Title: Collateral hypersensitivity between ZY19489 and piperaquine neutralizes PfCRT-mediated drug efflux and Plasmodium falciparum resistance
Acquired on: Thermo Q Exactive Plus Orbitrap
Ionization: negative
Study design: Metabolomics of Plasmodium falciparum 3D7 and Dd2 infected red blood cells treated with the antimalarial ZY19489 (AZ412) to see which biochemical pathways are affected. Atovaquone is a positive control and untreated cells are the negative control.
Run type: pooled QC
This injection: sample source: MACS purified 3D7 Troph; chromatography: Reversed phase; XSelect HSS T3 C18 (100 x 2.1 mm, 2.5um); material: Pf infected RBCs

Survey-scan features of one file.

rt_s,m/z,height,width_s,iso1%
1102,324.123,7.4e4,8,-
1102,373.182,7.1e4,8,-
1102,508.340,5.9e4,6,-
1102,454.315,5.3e4,4,-
1102,360.163,5.1e5,7,12
1102,424.092,4.4e5,9,16
1102,359.166,3.8e5,7,13
1102,524.372,1.8e5,6,26
1102,485.342,1.7e5,6,27
1102,413.308,1.2e5,6,-
1102,366.141,1.2e5,14,-
1102,497.325,1.1e5,7,26
1102,358.170,1.0e5,7,-
1102,439.283,9.5e4,8,27
1102,374.178,9.4e4,9,-
1102,483.309,8.1e4,8,-
1102,543.367,7.5e4,6,-
1102,513.283,7.2e4,5,-
1102,436.221,6.2e4,8,-
1102,252.125,5.7e4,12,-
1102,761.620,5.7e4,4,-
1102,495.309,5.3e4,11,-
1103,443.315,4.7e5,5,23
1103,471.309,4.0e5,6,26
1103,610.320,3.5e5,6,-
1103,452.268,3.4e5,5,37
1103,330.178,3.3e5,12,-
1103,485.325,2.4e5,6,24
1103,540.367,2.0e5,6,37
1103,473.325,1.8e5,10,36
1103,609.324,1.3e5,6,-
1103,566.313,1.1e5,5,-
1103,493.330,1.0e5,8,-
1103,537.356,1.0e5,10,-
1103,553.351,8.8e4,6,-
1103,261.171,7.3e4,9,-
1103,415.211,5.6e4,8,-
1103,481.293,5.2e4,9,-
1103,434.304,4.0e5,7,28
1103,470.325,2.4e5,7,25
1103,403.173,1.8e5,8,-
1103,529.350,1.4e5,6,24
1103,482.361,1.2e5,8,27
1103,624.335,5.5e4,6,-
1103,542.382,5.4e4,11,-
1104,526.388,1.8e5,8,32
1104,451.320,1.8e5,5,29
1104,538.351,1.0e5,6,-
1104,453.273,9.1e4,4,-
1105,274.167,5.0e5,8,14
1105,495.346,2.3e5,9,23
1105,510.393,1.2e5,9,30
1105,512.372,8.0e4,10,37
1105,402.177,6.5e4,9,-
1105,415.194,5.9e4,11,-
1105,666.369,5.7e4,4,-
1105,538.388,9.4e4,9,-
1106,303.194,1.2e5,9,-
1106,489.296,1.2e5,5,28
1106,399.361,1.1e5,7,28
1106,364.197,9.8e4,5,-
1106,523.340,4.1e5,10,27
1106,338.271,2.8e5,7,23
1106,481.330,1.6e5,10,29
1106,364.161,6.1e4,5,-
1106,363.201,5.6e4,5,-
1107,483.346,1.2e5,6,30
1107,555.331,7.5e4,5,-
1107,555.367,6.5e4,7,-
1108,345.190,4.5e5,5,12
1108,255.172,1.1e5,10,-
1108,322.165,7.5e4,5,-
1108,402.213,4.2e5,5,18
1108,295.204,2.5e5,7,17
1108,401.216,2.2e5,5,-
1108,593.383,1.8e5,4,36
1108,455.351,1.2e5,5,25
1108,260.188,9.0e4,7,-
1108,468.346,8.0e4,18,31
1108,271.167,7.4e4,6,-
1108,356.282,6.8e4,5,-
1108,430.205,6.8e4,5,-
1108,336.150,6.3e4,6,-
1108,539.372,5.9e4,9,-
1109,441.335,4.2e5,6,26
1109,390.286,2.5e5,7,-
1109,522.357,1.7e5,7,30
1109,278.154,1.1e5,5,-
1109,252.198,1.0e5,7,-
1109,358.278,9.9e4,5,-
1109,313.121,9.7e4,5,-
1109,328.287,1.7e5,6,19
1109,331.180,1.3e5,6,-
1109,525.410,1.3e5,5,32
1109,250.159,1.0e5,5,-
1109,294.133,7.4e4,18,-
1109,321.196,6.1e4,5,-
1109,298.239,5.2e4,5,-
1110,481.311,2.6e5,5,25
1111,468.310,3.1e5,5,24
1111,453.444,1.6e5,9,30
1111,369.277,1.5e5,6,20
1111,389.289,1.3e5,7,-
1111,452.315,1.0e5,6,29
1111,306.185,7.1e4,5,-
1111,506.362,6.8e4,7,-
1111,411.180,6.8e4,9,-
1111,480.315,5.9e4,6,-
1111,261.138,5.3e4,4,-
1111,277.170,5.3e4,6,-
1111,260.151,1.6e5,14,-
1111,286.240,1.4e5,11,-
1111,277.133,1.3e5,5,-
1111,304.178,1.1e5,10,-
1111,340.287,1.0e5,6,-
1111,495.419,8.9e4,6,35
1111,406.281,8.8e4,8,-
1111,327.267,6.3e4,6,-
1111,269.089,5.9e4,16,-
1112,536.372,1.9e5,7,31
1112,251.177,1.7e5,6,15
1112,301.214,1.6e5,20,17
1112,293.188,1.4e5,6,19
1112,330.194,1.0e5,37,-
1112,267.172,7.5e4,25,-
1112,314.162,7.5e4,9,-
1112,313.178,7.5e4,6,-
1112,287.162,6.2e4,5,-
1112,400.308,6.1e4,7,-
1112,345.196,2.0e5,5,-
1112,354.266,1.6e5,7,23
1112,262.182,1.2e5,6,-
1112,385.183,9.7e4,7,-
1112,386.179,9.6e4,7,-
1112,344.168,9.3e4,7,-
1112,343.171,7.5e4,7,-
1112,347.194,6.1e4,5,-
1112,388.197,5.6e4,6,-
1112,535.319,5.2e4,4,-
1113,282.949,2.3e5,4,-
1113,421.309,8.4e4,6,-
1113,350.181,5.4e4,5,-
1114,509.325,1.9e5,5,25
1114,332.176,1.0e5,17,-
1115,267.209,8.9e4,7,-
1115,296.224,7.4e4,7,-
1115,417.224,6.6e4,6,-
1115,475.281,4.6e5,5,25
1115,298.168,2.4e5,5,17
1115,352.178,1.4e5,7,18
1115,438.288,1.1e5,4,-
1116,333.155,2.9e5,6,-
1116,454.283,2.5e5,4,28
1116,332.159,1.4e5,5,-
1116,296.152,7.8e4,14,-
1116,454.330,6.9e4,7,-
1116,636.498,6.0e4,6,33
1116,336.256,5.9e4,6,-
1116,445.322,5.6e4,8,-
1117,334.174,2.6e5,6,13
1117,523.341,2.4e5,6,31
1117,470.325,2.0e5,5,29
1117,456.299,1.6e5,5,25
1117,333.190,9.6e4,11,-
1117,470.333,6.8e4,5,-
1117,610.410,6.6e4,4,-
1117,261.198,5.4e4,7,-
1117,335.170,5.4e5,6,8
1117,266.141,3.7e5,5,15
1117,334.186,2.1e5,11,-
1117,256.193,1.2e5,7,-
1117,542.383,1.2e5,5,26
1117,595.399,1.1e5,6,44
1117,526.341,9.5e4,5,-
1117,429.335,6.1e4,10,-
1117,279.149,5.3e4,5,-
1118,528.356,3.9e5,4,27
1118,361.199,1.8e5,6,-
1118,534.309,1.5e5,7,32
1118,491.351,1.5e5,5,30
1118,349.197,1.2e5,6,-
1118,541.388,6.9e4,5,-
1118,547.338,6.5e4,5,-
1118,343.133,1.8e5,6,20
1118,351.267,1.7e5,8,19
1118,527.372,1.1e5,5,32
1118,432.221,8.7e4,7,-
1118,439.356,7.7e4,10,-
1118,567.404,6.4e4,5,-
1118,430.155,6.1e4,6,-
1118,402.236,5.5e4,6,-
1119,403.232,4.8e5,6,14
1119,428.315,3.3e5,13,23
1119,270.208,3.1e5,8,17
1119,326.216,2.7e5,5,18
1119,368.318,1.5e5,7,23
1119,606.367,1.4e5,4,35
1119,406.244,1.2e5,7,-
1119,431.224,7.7e4,6,-
1119,373.221,6.9e4,7,-
